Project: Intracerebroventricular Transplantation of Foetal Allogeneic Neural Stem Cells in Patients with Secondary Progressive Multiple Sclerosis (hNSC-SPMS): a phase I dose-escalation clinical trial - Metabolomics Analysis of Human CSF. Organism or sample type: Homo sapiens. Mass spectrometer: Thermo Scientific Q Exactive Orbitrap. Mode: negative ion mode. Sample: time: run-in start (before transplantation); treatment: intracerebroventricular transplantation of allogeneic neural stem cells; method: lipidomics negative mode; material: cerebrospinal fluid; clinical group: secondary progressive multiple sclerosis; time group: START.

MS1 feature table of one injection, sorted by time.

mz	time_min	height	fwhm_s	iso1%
154.050	1.44	2.3e4	11	-
397.945	1.44	2.2e4	2	-
447.083	1.44	2.1e4	4	-
168.113	1.44	2.1e4	5	-
152.967	1.44	1.9e4	8	-
283.086	1.45	1.3e5	7	-
283.166	1.45	1.2e5	82	-
164.082	1.45	7.2e4	40	-
209.129	1.45	6.6e4	97	-
179.082	1.45	5.4e4	2	-
157.035	1.45	4.9e4	76	-
210.124	1.45	4.5e4	9	-
250.156	1.45	4.0e4	7	-
384.950	1.45	3.6e4	3	-
302.077	1.45	3.6e4	4	-
158.081	1.45	3.5e4	6	-
205.098	1.45	3.3e4	64	-
279.172	1.45	3.0e4	6	-
403.053	1.45	2.5e4	7	-
189.102	1.45	2.2e4	17	-
242.038	1.46	7.6e4	6	-
195.113	1.46	6.3e4	99	-
395.244	1.46	6.1e4	5	-
151.087	1.46	4.6e4	44	-
177.102	1.46	3.7e4	77	-
215.009	1.46	2.9e4	68	-
187.009	1.46	1.2e5	87	-
202.029	1.46	7.1e4	3	-
151.005	1.46	6.7e4	12	-
234.125	1.46	5.0e4	69	-
204.026	1.46	3.5e4	58	-
140.070	1.47	8.7e4	6	-
218.006	1.47	8.5e4	99	-
149.071	1.47	6.8e4	55	-
152.082	1.47	3.1e4	7	-
164.894	1.47	2.1e4	10	-
189.007	1.47	2.0e4	26	-
135.044	1.47	1.4e4	49	-
127.050	1.47	1.2e4	16	-
255.196	1.48	4.1e4	26	-
220.995	1.48	3.2e4	30	-
146.965	1.49	6.3e4	19	-
222.317	1.49	2.7e4	4	-
179.093	1.49	1.5e4	8	-
151.005	1.49	7.8e4	3	-
238.678	1.50	4.4e4	4	-
224.671	1.50	3.9e4	2	-
192.981	1.50	2.1e4	5	-
238.671	1.51	1.1e5	3	-
137.071	1.51	1.0e5	54	-
223.676	1.51	5.9e4	3	-
232.109	1.51	2.0e4	4	-
144.055	1.51	1.5e4	4	-
159.055	1.51	1.4e4	14	-
180.113	1.51	1.4e4	24	-
236.992	1.51	8.4e4	92	-
161.045	1.51	7.7e4	33	-
239.140	1.51	2.8e4	33	-
497.167	1.51	1.3e4	5	-
255.135	1.52	3.5e4	6	-
173.071	1.52	1.9e4	43	-
134.060	1.52	1.2e4	11	-
211.133	1.53	2.7e4	13	-
227.140	1.53	2.0e4	13	-
285.027	1.53	1.8e4	7	-
284.030	1.53	1.7e4	22	-
195.077	1.53	1.5e4	3	-
173.081	1.53	1.4e4	2	-
169.086	1.53	1.2e4	2	-
178.061	1.53	1.2e4	8	-
150.066	1.53	6.9e4	3	-
263.152	1.53	1.5e4	7	-
193.109	1.53	1.4e4	28	-
159.067	1.53	1.4e4	2	-
255.172	1.53	1.4e4	28	-
308.162	1.53	1.3e4	13	-
269.151	1.54	6.3e4	99	-
174.001	1.54	2.1e4	41	-
265.156	1.54	1.8e4	14	-
177.066	1.54	1.5e4	26	-
160.934	1.54	1.4e4	8	-
509.118	1.54	1.4e4	2	-
173.117	1.54	1.4e4	27	-
263.140	1.54	1.3e4	14	-
274.156	1.54	1.1e4	2	-
187.097	1.54	8.2e3	4	-
173.092	1.54	8.0e3	2	-
237.124	1.55	2.2e4	8	-
261.136	1.55	1.7e4	3	-
288.182	1.55	1.3e4	11	-
146.081	1.55	1.0e4	8	-
213.124	1.55	2.0e4	40	-
217.109	1.55	1.7e4	28	-
275.151	1.55	1.7e4	24	-
306.182	1.55	1.3e4	4	-
197.117	1.55	1.3e4	4	-
204.903	1.55	1.2e4	6	-
360.017	1.55	1.2e4	2	-
231.143	1.55	1.1e4	13	-
171.067	1.55	1.0e4	7	-
145.076	1.56	1.1e4	6	-
400.945	1.56	1.1e4	4	-
237.161	1.56	1.0e4	9	-
155.070	1.56	9.4e3	12	-
191.118	1.56	9.3e3	10	-
175.133	1.56	7.3e3	2	-
160.097	1.57	1.4e4	22	-
292.167	1.57	9.9e3	9	-
425.040	1.57	8.7e3	7	-
360.048	1.57	3.1e4	5	-
361.045	1.57	1.5e4	7	-
179.056	1.57	1.1e4	6	-
441.018	1.57	1.0e4	5	-
303.022	1.57	9.9e3	5	-
226.007	1.58	5.1e4	15	-
237.992	1.58	1.2e4	3	-
214.099	1.58	1.0e4	3	-
341.208	1.58	9.6e3	8	-
206.118	1.58	8.9e3	5	-
244.155	1.59	1.2e4	7	-
162.019	1.59	9.6e3	4	-
224.103	1.59	6.5e3	3	-
189.979	1.60	1.0e4	10	-
179.101	1.60	9.6e3	4	-
303.003	1.60	8.9e3	4	-
238.892	1.60	1.1e4	6	-
215.128	1.60	1.1e4	3	-
671.100	1.60	1.0e4	6	-
144.055	1.60	9.1e3	4	-
276.172	1.61	1.2e4	6	-
225.185	1.61	1.1e4	10	-
231.090	1.61	1.0e4	7	-
142.050	1.61	9.8e3	10	-
509.119	1.61	9.5e3	3	-
229.144	1.61	9.1e3	4	-
264.952	1.61	9.1e3	4	-
156.056	1.61	8.1e3	5	-
272.150	1.62	1.1e4	8	-
278.188	1.62	9.2e3	5	-
308.197	1.62	9.2e3	4	-
198.076	1.62	8.0e3	4	-
158.071	1.62	7.8e3	6	-
170.093	1.62	7.4e3	3	-
243.160	1.62	7.4e3	4	-
222.934	1.62	1.4e4	3	-
373.185	1.62	1.3e4	2	-
226.108	1.62	1.2e4	11	-
178.087	1.62	1.1e4	9	-
296.162	1.62	1.1e4	4	-
202.144	1.62	9.9e3	3	-
259.119	1.63	1.7e4	4	-
180.077	1.63	1.5e4	30	-
152.967	1.63	1.1e4	8	-
299.150	1.63	8.3e3	3	-
158.035	1.63	7.5e3	4	-
396.247	1.64	1.1e4	3	-
274.157	1.64	9.5e3	5	-
239.159	1.64	9.3e3	4	-
184.134	1.64	8.2e3	8	-
345.069	1.65	1.4e4	5	-
169.016	1.65	1.0e4	8	-
197.154	1.65	9.7e3	3	-
261.099	1.65	9.4e3	4	-
194.981	1.66	1.5e4	15	-
126.055	1.66	1.3e4	28	-
184.009	1.66	1.2e4	26	-
185.081	1.66	1.1e4	13	-
500.090	1.66	9.8e3	6	-
166.061	1.66	8.9e3	7	-
379.003	1.66	8.8e3	4	-
278.151	1.67	1.1e4	13	-
376.988	1.67	1.1e4	11	-
303.075	1.67	1.1e4	7	-
134.035	1.67	9.4e3	5	-
395.069	1.68	9.9e4	3	33
332.052	1.68	7.4e4	4	-
333.049	1.68	4.4e4	6	-
349.056	1.68	3.6e4	5	-
241.003	1.68	2.0e4	3	-
164.071	1.68	1.9e4	45	-
280.167	1.68	1.6e4	30	-
281.016	1.68	1.4e4	3	-
270.252	1.68	1.2e4	21	-
186.157	1.68	9.8e3	14	-
367.029	1.68	9.5e3	4	-
375.181	1.68	8.8e3	5	-
301.041	1.68	6.7e4	3	-
159.945	1.68	5.7e4	6	-
173.024	1.68	4.4e4	5	-
301.048	1.68	1.9e4	3	-
246.125	1.68	1.8e4	35	-
218.093	1.68	1.4e4	9	-
158.858	1.68	1.3e4	5	-
136.050	1.68	1.2e4	12	-
477.072	1.68	1.1e4	2	-
222.936	1.68	1.1e4	8	-
294.183	1.68	1.1e4	4	-
178.502	1.68	1.0e4	2	-
217.075	1.68	8.8e3	8	-
187.108	1.68	7.2e3	4	-
